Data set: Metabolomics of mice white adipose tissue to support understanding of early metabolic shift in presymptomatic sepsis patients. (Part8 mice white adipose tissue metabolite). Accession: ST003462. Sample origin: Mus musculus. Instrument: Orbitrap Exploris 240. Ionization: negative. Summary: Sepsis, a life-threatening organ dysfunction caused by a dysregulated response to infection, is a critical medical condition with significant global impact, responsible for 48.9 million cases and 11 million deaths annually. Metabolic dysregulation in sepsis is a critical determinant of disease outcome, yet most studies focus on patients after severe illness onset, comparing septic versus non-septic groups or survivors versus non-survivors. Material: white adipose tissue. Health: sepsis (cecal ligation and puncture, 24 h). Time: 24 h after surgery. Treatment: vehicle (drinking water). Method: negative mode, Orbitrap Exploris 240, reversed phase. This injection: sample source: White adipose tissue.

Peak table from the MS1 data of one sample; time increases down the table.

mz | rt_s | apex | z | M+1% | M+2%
102.949 | 2 | 3.5e5 | - | - | -
347.832 | 2 | 1.3e5 | - | - | -
351.827 | 2 | 7.2e4 | - | - | -
349.829 | 3 | 1.3e5 | - | - | -
131.952 | 3 | 6.4e4 | - | - | -
167.928 | 4 | 4.1e5 | - | - | -
169.925 | 4 | 1.3e5 | - | - | -
252.916 | 4 | 7.5e4 | - | - | -
234.924 | 4 | 6.7e4 | - | - | -
219.952 | 5 | 7.6e4 | - | - | -
188.942 | 5 | 5.6e4 | - | - | -
150.983 | 6 | 1.1e5 | - | - | -
656.715 | 7 | 1.8e5 | - | - | -
465.787 | 7 | 1.6e5 | 1 | 42 | -
494.790 | 7 | 1.3e5 | 1 | 24 | 39
133.907 | 7 | 1.0e5 | - | - | -
102.934 | 7 | 9.5e4 | - | - | -
611.718 | 7 | 5.7e4 | 1 | 36 | -
348.859 | 7 | 2.3e5 | - | - | -
511.793 | 7 | 1.8e5 | - | - | -
274.859 | 7 | 7.5e4 | - | - | -
108.989 | 7 | 6.1e4 | - | - | -
180.900 | 8 | 3.7e5 | - | - | -
98.907 | 8 | 3.2e5 | - | - | -
136.910 | 8 | 2.4e5 | - | - | -
308.864 | 8 | 1.4e5 | - | - | -
100.905 | 8 | 1.2e5 | - | - | -
334.864 | 8 | 9.0e4 | - | - | -
330.887 | 8 | 8.8e4 | - | - | -
554.720 | 8 | 7.7e4 | - | - | -
298.835 | 8 | 6.1e4 | - | - | -
482.790 | 9 | 8.6e4 | - | - | -
100.904 | 9 | 5.9e4 | - | - | -
484.789 | 9 | 5.8e4 | - | - | -
98.907 | 11 | 3.4e5 | - | - | -
184.957 | 11 | 8.1e4 | - | - | -
210.884 | 11 | 5.8e4 | - | - | -
161.885 | 11 | 5.6e4 | - | - | -
346.865 | 12 | 5.8e4 | - | - | -
178.880 | 15 | 7.7e4 | - | - | -
236.759 | 15 | 7.6e4 | - | - | -
232.764 | 16 | 2.9e5 | - | - | -
234.761 | 16 | 2.0e5 | - | - | -
230.766 | 16 | 1.6e5 | - | - | -
461.795 | 16 | 1.3e5 | - | - | -
138.860 | 16 | 1.1e5 | - | - | -
159.887 | 16 | 7.4e4 | - | - | -
121.913 | 16 | 6.2e4 | - | - | -
159.869 | 17 | 1.4e5 | - | - | -
416.797 | 17 | 7.9e4 | 1 | 24 | 47
102.949 | 25 | 3.9e5 | - | - | -
315.864 | 27 | 1.1e5 | - | - | -
133.907 | 27 | 1.0e5 | - | - | -
463.794 | 30 | 1.2e5 | - | - | -
102.949 | 33 | 3.2e5 | - | - | -
123.902 | 37 | 1.6e5 | - | - | -
143.884 | 37 | 1.1e5 | - | - | -
219.845 | 39 | 1.7e5 | - | - | -
68.996 | 40 | 2.3e5 | - | - | -
100.934 | 41 | 3.7e5 | - | - | -
129.936 | 41 | 3.0e5 | - | - | -
187.874 | 41 | 2.3e5 | - | - | -
116.928 | 41 | 2.3e5 | - | - | -
189.871 | 41 | 1.8e5 | - | - | -
173.926 | 41 | 1.3e5 | - | - | -
119.908 | 41 | 1.0e5 | - | - | -
85.947 | 41 | 8.9e4 | - | - | -
195.811 | 41 | 7.7e4 | - | - | -
145.881 | 41 | 7.4e4 | - | - | -
165.844 | 41 | 7.0e4 | - | - | -
242.888 | 41 | 6.8e4 | - | - | -
219.863 | 44 | 1.8e5 | - | - | -
129.867 | 44 | 1.6e5 | - | - | -
68.996 | 45 | 2.6e5 | - | - | -
197.808 | 45 | 8.3e4 | - | - | -
210.879 | 45 | 5.9e4 | - | - | -
221.842 | 47 | 1.2e5 | - | - | -
123.878 | 49 | 1.0e5 | - | - | -
102.949 | 50 | 3.1e5 | - | - | -
238.875 | 52 | 1.1e5 | - | - | -
352.853 | 52 | 7.2e4 | - | - | -
161.850 | 53 | 2.1e5 | - | - | -
163.847 | 53 | 2.0e5 | - | - | -
116.929 | 53 | 1.9e5 | - | - | -
209.834 | 53 | 1.7e5 | - | - | -
213.873 | 53 | 1.2e5 | - | - | -
148.879 | 53 | 7.9e4 | - | - | -
265.890 | 53 | 7.0e4 | - | - | -
293.885 | 53 | 6.5e4 | - | - | -
68.996 | 54 | 3.2e5 | - | - | -
275.919 | 54 | 5.9e4 | - | - | -
170.941 | 55 | 4.0e5 | - | - | -
233.931 | 55 | 2.2e5 | - | - | -
143.935 | 55 | 1.8e5 | - | - | -
197.940 | 55 | 1.5e5 | - | - | -
231.871 | 55 | 1.3e5 | - | - | -
91.912 | 55 | 1.0e5 | - | - | -
349.867 | 55 | 7.5e4 | - | - | -
205.936 | 55 | 7.4e4 | - | - | -
270.866 | 55 | 7.2e4 | - | - | -
